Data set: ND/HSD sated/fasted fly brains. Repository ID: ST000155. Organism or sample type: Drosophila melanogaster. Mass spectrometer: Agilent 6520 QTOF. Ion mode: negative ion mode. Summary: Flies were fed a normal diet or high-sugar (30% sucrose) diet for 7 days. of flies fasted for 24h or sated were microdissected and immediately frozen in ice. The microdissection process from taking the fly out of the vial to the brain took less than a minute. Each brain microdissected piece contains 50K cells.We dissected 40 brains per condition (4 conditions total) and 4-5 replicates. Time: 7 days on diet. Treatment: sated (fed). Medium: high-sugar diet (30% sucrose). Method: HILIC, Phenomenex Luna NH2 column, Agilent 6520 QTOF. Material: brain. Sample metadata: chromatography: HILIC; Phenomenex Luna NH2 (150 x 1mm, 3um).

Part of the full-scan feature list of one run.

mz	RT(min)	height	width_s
314.889	23.81	1.4e3	38
196.902	23.83	1.5e3	8
150.937	23.83	1.2e3	20
378.987	23.83	1.0e3	8
330.846	23.83	8.3e2	7
595.793	23.83	7.6e2	8
550.774	23.83	7.5e2	7
379.911	23.84	9.0e2	12
291.082	23.86	9.4e2	16
442.017	23.88	3.0e3	16
311.906	23.88	1.4e3	7
700.787	23.88	7.6e2	11
274.879	23.89	3.1e3	8
516.803	23.91	8.3e2	7
416.869	23.93	1.5e3	93
254.954	23.94	1.2e3	11
639.783	23.94	1.1e3	52
490.801	23.96	1.6e3	99
478.835	23.96	9.2e2	37
553.811	23.96	7.9e2	12
378.991	23.98	1.1e3	38
638.782	23.99	1.8e3	93
432.829	23.99	9.9e2	25
275.880	23.99	9.0e2	24
313.903	23.99	7.8e2	5
255.233	24.01	1.4e3	57
235.921	24.01	1.1e3	8
1030.018	24.01	9.8e2	22
235.917	24.03	9.1e2	26
968.003	24.03	8.0e2	45
374.856	24.04	1.4e3	12
313.898	24.04	1.1e3	32
364.889	24.04	1.1e3	54
270.883	24.08	3.1e3	14
413.867	24.08	1.5e3	16
637.786	24.08	1.2e3	34
392.855	24.08	8.3e2	36
427.004	24.09	2.3e3	8
596.810	24.09	1.0e3	8
276.929	24.09	1.0e3	56
595.792	24.09	8.7e2	20
253.021	24.09	8.0e2	15
176.980	24.11	1.2e3	56
198.955	24.11	1.1e3	33
291.088	24.11	9.7e2	14
143.105	24.11	9.2e2	4
452.820	24.11	8.2e2	17
334.873	24.11	7.8e2	16
288.910	24.13	1.8e3	41
427.008	24.14	1.9e3	14
150.938	24.14	1.4e3	28
399.863	24.14	1.2e3	38
276.879	24.14	1.0e3	41
658.791	24.14	9.3e2	55
285.048	24.16	8.4e2	8
640.781	24.16	8.4e2	39
275.883	24.18	1.0e3	17
186.976	24.19	1.5e3	67
255.231	24.21	1.1e3	24
212.912	24.21	1.1e3	11
332.891	24.21	1.0e3	8
283.265	24.21	7.8e2	64
760.766	24.24	1.2e3	78
356.846	24.28	8.0e2	14
254.956	24.29	1.3e3	19
236.911	24.29	7.5e2	4
332.886	24.31	9.2e2	8
1000.921	24.33	1.6e3	14
996.005	24.33	1.4e3	18
141.016	24.33	1.1e3	28
983.995	24.33	1.0e3	16
807.991	24.33	9.5e2	9
1062.016	24.33	8.8e2	14
1015.981	24.33	7.6e2	5
176.045	24.34	1.2e3	46
270.931	24.34	1.1e3	8
296.882	24.34	7.9e2	10
168.963	24.34	7.5e2	66
132.936	24.36	2.9e3	407
314.892	24.36	1.7e3	18
490.800	24.36	1.4e3	40
682.786	24.36	1.2e3	9
330.845	24.36	8.8e2	41
306.077	24.36	8.4e2	68
317.891	24.36	8.2e2	32
175.953	24.36	7.9e2	10
272.881	24.38	1.3e3	37
374.851	24.38	1.3e3	37
216.918	24.38	1.1e3	41
276.928	24.38	1.0e3	31
285.047	24.38	7.7e2	16
358.880	24.39	2.0e3	228
700.795	24.39	9.0e2	33
287.913	24.39	8.1e2	6
400.865	24.39	7.5e2	12
622.822	24.41	1.1e3	87
554.818	24.41	8.4e2	18
254.907	24.43	2.3e3	60
357.880	24.43	8.1e2	11
311.903	24.44	1.7e3	128
657.791	24.44	1.3e3	114
275.880	24.44	8.5e2	43
597.816	24.44	8.3e2	11
314.898	24.46	1.6e3	7
195.939	24.46	8.9e2	20
408.872	24.46	7.7e2	14
499.842	24.48	1.5e3	123
655.794	24.48	1.2e3	60
198.953	24.48	1.1e3	36
152.932	24.48	1.0e3	16
337.063	24.48	7.6e2	40
233.043	24.49	1.2e3	12
374.857	24.51	1.4e3	22
553.817	24.51	1.2e3	70
700.798	24.51	9.5e2	24
359.879	24.51	7.8e2	37
492.797	24.53	7.7e2	29
390.866	24.54	1.4e3	86
478.833	24.54	1.0e3	35
339.896	24.56	1.3e3	97
254.957	24.56	1.2e3	14
191.020	24.58	7.6e2	12
639.783	24.59	1.1e3	88
276.883	24.59	9.1e2	27
655.799	24.59	8.0e2	13
431.835	24.59	7.7e2	39
596.811	24.61	1.2e3	35
175.954	24.61	7.8e2	39
343.995	24.61	7.7e2	17
595.797	24.63	9.7e2	26
253.018	24.63	8.6e2	7
408.880	24.63	8.2e2	7
319.887	24.63	7.7e2	14
683.788	24.64	9.2e2	61
208.070	24.66	8.2e2	39
317.892	24.71	8.0e2	17
413.873	24.73	1.5e3	9
235.920	24.73	9.4e2	30
254.907	24.74	1.9e3	25
374.856	24.74	1.4e3	6
378.990	24.74	1.0e3	53
236.911	24.81	7.6e2	29
400.859	24.83	8.4e2	43
699.795	24.84	8.8e2	102
313.897	24.84	8.4e2	16
596.808	24.88	1.1e3	8
196.933	24.88	9.4e2	6
595.806	24.88	7.5e2	9
413.860	24.89	1.6e3	17
374.850	24.89	1.5e3	14
295.888	24.89	8.4e2	23
655.790	24.91	1.2e3	19
94.981	24.91	1.0e3	52
141.018	24.91	9.3e2	23
291.085	24.91	8.1e2	44
198.954	24.93	9.4e2	22
450.831	24.93	7.5e2	73
196.904	24.94	1.7e3	14
681.789	24.94	1.1e3	92
431.833	24.94	7.9e2	46
956.971	24.94	7.8e2	6
208.069	24.96	1.0e3	16
1034.989	24.96	8.0e2	20
314.886	24.98	1.6e3	10
596.818	24.98	1.5e3	22
700.798	24.98	1.2e3	51
655.794	24.98	1.2e3	52
235.918	24.98	8.2e2	13
296.878	24.98	7.8e2	14
399.865	24.99	1.4e3	10
150.938	24.99	1.3e3	71
283.263	24.99	8.2e2	13
337.064	24.99	8.1e2	12
491.801	24.99	7.6e2	107
192.903	25.01	2.9e3	182
259.921	25.01	2.5e3	193
430.837	25.01	2.1e3	15
272.881	25.01	1.4e3	84
276.929	25.01	1.0e3	96
357.880	25.01	8.0e2	19
708.773	25.01	7.5e2	53
354.856	25.03	1.7e3	179
212.917	25.03	1.3e3	10
276.880	25.03	1.1e3	42
255.232	25.03	1.0e3	27
452.827	25.03	8.9e2	16
516.796	25.03	8.8e2	13
392.849	25.03	8.5e2	22
176.977	25.04	1.5e3	13
838.745	25.04	7.9e2	110
392.857	25.04	7.8e2	37
408.865	25.04	7.7e2	8
595.789	25.06	1.1e3	24
551.818	25.06	8.0e2	47
967.994	25.06	7.9e2	9
691.976	25.08	1.9e3	10
1002.922	25.08	1.8e3	25
1030.013	25.08	1.8e3	31
1062.017	25.08	1.1e3	5
492.801	25.08	8.0e2	19
581.812	25.08	7.9e2	93
554.815	25.09	1.1e3	52
270.930	25.09	1.1e3	15
235.921	25.09	8.0e2	12
287.911	25.11	8.2e2	32
114.926	25.13	1.4e3	101
390.864	25.13	1.2e3	7
490.803	25.14	1.8e3	8
138.938	25.16	2.0e3	37
560.806	25.19	1.3e3	125
317.890	25.21	9.1e2	47
196.906	25.23	1.8e3	20
176.979	25.23	1.1e3	34
198.953	25.23	1.1e3	11
253.019	25.23	9.3e2	33
329.032	25.23	8.0e2	23
254.906	25.24	2.7e3	29
371.868	25.24	1.4e3	75
208.068	25.24	9.8e2	8
681.793	25.24	9.2e2	29
295.887	25.24	9.0e2	77
337.063	25.24	8.6e2	18
296.878	25.24	8.4e2	23
348.854	25.24	7.6e2	22
306.074	25.24	7.6e2	28
640.781	25.26	9.4e2	62
256.899	25.26	8.1e2	10
176.931	25.28	2.4e3	222
761.766	25.28	9.3e2	79
235.917	25.28	8.9e2	15
350.853	25.28	8.3e2	13
354.953	25.28	8.1e2	21
597.814	25.28	7.9e2	13
260.919	25.29	2.2e3	312
452.823	25.29	9.1e2	59
392.858	25.29	8.9e2	7
174.059	25.31	7.6e2	21
630.796	25.31	7.6e2	36
595.801	25.34	7.9e2	6
255.234	25.36	1.4e3	53
658.789	25.38	1.2e3	141
208.071	25.38	8.8e2	30
212.917	25.39	1.1e3	5
408.876	25.39	7.6e2	15
120.039	25.44	9.0e2	15
535.080	25.44	7.7e2	9
270.881	25.48	3.3e3	157
314.890	25.48	1.9e3	29
374.854	25.48	1.6e3	70
270.931	25.48	1.3e3	15
285.100	25.48	8.1e2	15
313.896	25.48	7.6e2	15
141.017	25.49	1.3e3	16
175.957	25.49	8.8e2	27
362.895	25.49	7.7e2	25
1062.020	25.49	7.6e2	18
332.888	25.53	1.1e3	30
260.921	25.56	1.8e3	19
553.819	25.56	1.2e3	10
544.844	25.56	7.7e2	109
214.916	25.58	2.4e3	6
254.906	25.58	2.3e3	53
637.786	25.58	1.1e3	87
535.090	25.58	1.0e3	10
276.879	25.58	9.7e2	6
551.812	25.58	7.6e2	9
432.832	25.61	1.2e3	18
640.781	25.61	9.4e2	49
196.905	25.63	1.7e3	36
197.039	25.63	1.3e3	60
313.895	25.63	8.7e2	6
192.903	25.64	3.1e3	178
254.956	25.64	1.4e3	56
759.768	25.64	1.0e3	117
337.065	25.64	7.7e2	12
348.859	25.64	7.5e2	13
330.904	25.66	1.9e3	159
253.020	25.66	1.1e3	14
248.972	25.66	9.0e2	65
143.108	25.66	8.9e2	59
535.081	25.66	8.5e2	9
392.860	25.66	7.7e2	9
186.974	25.68	1.9e3	60
152.931	25.68	1.0e3	12
208.070	25.69	1.1e3	9
551.812	25.69	1.0e3	27
478.835	25.69	9.3e2	58
699.794	25.69	9.3e2	42
356.847	25.69	8.4e2	10
138.938	25.71	2.0e3	54
276.881	25.71	1.1e3	19
313.900	25.71	9.2e2	15
287.911	25.71	9.2e2	38
637.789	25.71	8.2e2	8
312.980	25.71	7.6e2	17
235.917	25.73	9.6e2	18
390.867	25.74	1.6e3	51
216.917	25.74	7.9e2	13
672.751	25.76	7.6e2	14
597.816	25.78	9.6e2	27
134.975	25.78	8.9e2	13
285.050	25.79	9.5e2	10
432.834	25.81	9.9e2	7
313.894	25.83	9.3e2	10
700.792	25.84	1.1e3	43
392.853	25.84	9.1e2	32
983.997	25.88	9.1e2	36
276.883	25.91	8.9e2	9
350.853	25.91	7.9e2	10
559.809	25.91	7.6e2	39
560.806	25.93	1.2e3	105
196.934	25.93	9.1e2	18
807.989	25.93	7.8e2	32
612.785	25.96	1.7e3	159
364.892	25.96	8.1e2	6
272.883	25.98	1.0e3	16
198.953	25.98	9.4e2	37
314.893	25.99	1.5e3	9
175.953	25.99	1.0e3	43
593.779	26.01	7.8e2	30
734.768	26.03	1.1e3	205
638.783	26.04	2.2e3	295
313.902	26.06	1.0e3	16
595.797	26.08	1.1e3	27
176.977	26.08	9.3e2	11
581.813	26.08	8.7e2	56
196.910	26.09	1.7e3	14
371.864	26.09	1.2e3	7
275.881	26.09	1.2e3	45
378.988	26.09	8.0e2	22
212.913	26.11	1.4e3	71
141.015	26.11	9.0e2	12
198.907	26.11	7.6e2	39
214.915	26.13	2.4e3	16
656.792	26.14	2.5e3	283
176.979	26.14	1.3e3	41
150.939	26.16	9.6e2	16
550.769	26.16	9.3e2	76
254.906	26.18	2.1e3	79
760.766	26.18	1.4e3	132
374.856	26.18	1.2e3	5
212.915	26.18	1.2e3	7
516.797	26.18	1.1e3	20
313.897	26.18	9.5e2	14
233.045	26.18	9.3e2	19
320.885	26.19	7.6e2	15
317.892	26.21	8.4e2	26
314.889	26.23	1.7e3	34
543.942	26.24	8.2e2	12
354.958	26.24	7.7e2	15
390.866	26.26	1.5e3	43
553.818	26.26	1.4e3	156
637.785	26.26	1.0e3	38
312.980	26.26	8.4e2	19
426.023	26.28	1.8e3	19
432.830	26.28	1.1e3	114
640.781	26.31	1.1e3	86
252.924	26.33	2.0e3	90
353.854	26.33	1.5e3	12
276.880	26.33	1.4e3	65
332.888	26.33	1.2e3	55
372.863	26.34	2.3e3	238
655.793	26.34	1.3e3	84
516.814	26.34	8.6e2	5
291.084	26.34	8.4e2	32
312.985	26.36	8.2e2	10
233.041	26.38	1.1e3	19
295.890	26.38	8.1e2	13
216.917	26.38	7.9e2	20
175.956	26.39	1.0e3	8
492.796	26.39	8.6e2	23
533.812	26.41	2.2e3	372
413.824	26.41	1.8e3	54
254.953	26.41	1.4e3	42
114.926	26.43	1.4e3	122
637.783	26.43	8.8e2	8
195.938	26.43	8.3e2	29
392.853	26.43	7.7e2	12
285.048	26.44	1.1e3	54
276.932	26.44	9.6e2	23
248.969	26.44	9.3e2	13
683.789	26.44	8.4e2	90
630.793	26.44	8.2e2	45
408.863	26.44	7.7e2	24
134.972	26.46	1.4e3	66
196.932	26.46	1.3e3	8
957.971	26.48	3.4e3	4
1030.014	26.48	1.0e3	31
812.747	26.48	8.6e2	33
312.980	26.48	7.6e2	7
378.993	26.48	7.5e2	24
254.962	26.51	1.0e3	10
339.896	26.53	1.4e3	75
551.816	26.53	9.9e2	27
253.024	26.53	8.9e2	9
208.070	26.54	1.0e3	54
198.951	26.54	9.0e2	19
400.861	26.54	8.0e2	28
272.883	26.56	1.3e3	31
196.905	26.58	1.8e3	18
